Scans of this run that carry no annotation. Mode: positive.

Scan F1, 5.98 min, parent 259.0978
strong (>30%): 130.052
medium (5-30%): 79.918 116.974 127.956 131.055 132.101 148.064 157.096 170.089 171.086 172.018 186.012 195.121 200.012 223.046
weak (<5%): 190.031

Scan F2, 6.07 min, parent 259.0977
strong (>30%): 130.050
medium (5-30%): 102.057 110.023 121.994 129.058 131.054 132.055 132.103 137.985 153.048 162.034 186.932 188.968 198.922 204.019 223.040

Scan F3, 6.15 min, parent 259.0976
strong (>30%): 130.050
medium (5-30%): 112.076 114.061 118.058 131.053 132.057 132.101 133.104 144.026 145.016 147.991 149.081 150.122 150.976 151.127 153.974 155.044 171.088

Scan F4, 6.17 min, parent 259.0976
strong (>30%): 130.050 131.055
medium (5-30%): 86.099 96.083 98.060 99.041 102.053 103.072 132.061 132.100 155.034 158.016 169.931 184.988
weak (<5%): 168.107 195.107

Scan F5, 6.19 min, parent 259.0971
strong (>30%): 130.051
medium (5-30%): 118.070 131.054 132.101 140.005 143.998 146.017 147.083 151.972
weak (<5%): 149.038 173.941

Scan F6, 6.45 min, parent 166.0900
strong (>30%): 103.055 120.081
medium (5-30%): 91.053 93.069 104.058 119.073
weak (<5%): 92.049 92.061 94.075 100.954 106.063 120.046 121.085 123.064

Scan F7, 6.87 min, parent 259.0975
strong (>30%): 130.050 132.103
medium (5-30%): 117.959 122.094 126.058 131.056 140.003 140.965 142.058 147.071 148.081 150.130 169.064 190.031 195.111 213.126 214.124 239.126

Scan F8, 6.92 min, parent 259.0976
strong (>30%): 130.051 132.102
medium (5-30%): 196.978 213.128
weak (<5%): 117.093 126.094 129.106 131.053 147.078 153.075 167.997 168.101 172.016 175.984 195.112 198.029 214.127 216.032

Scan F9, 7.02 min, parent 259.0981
strong (>30%): 130.051 132.102
medium (5-30%): 86.099 114.096 117.959 126.049 133.109 139.985 142.046 147.077 167.995 168.101 170.094 190.020 195.109 213.126 226.067 228.138

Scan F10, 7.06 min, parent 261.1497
strong (>30%): 130.051 132.101
medium (5-30%): 54.945 117.957 120.083 122.094 131.052 132.164 133.103 140.006 145.100 152.989 166.045 167.125 176.967
weak (<5%): 142.049

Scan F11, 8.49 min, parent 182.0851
strong (>30%): 91.055 95.049 107.049 119.050 123.044 136.076
medium (5-30%): 92.056 93.060 96.054 97.971 103.053 108.086 109.064 118.064 118.944 119.018 124.051 124.081

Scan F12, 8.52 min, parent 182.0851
strong (>30%): 91.054 95.049 107.050 119.049 123.044 136.075
medium (5-30%): 92.057 108.054 109.065 113.960 116.971 117.055 118.065 120.054 121.056 124.048 138.909 147.044

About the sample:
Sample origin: Pseudomonas aeruginosa
Acquired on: maXis
Preparation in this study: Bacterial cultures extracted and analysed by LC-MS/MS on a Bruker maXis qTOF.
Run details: strain: PAO1 phzF2 transposon mutant; treatment: pyocyanin; genotype: phzF2 transposon insertion mutant
Dataset: Paeruginosa PAO1 - PhzF2 metabolomics
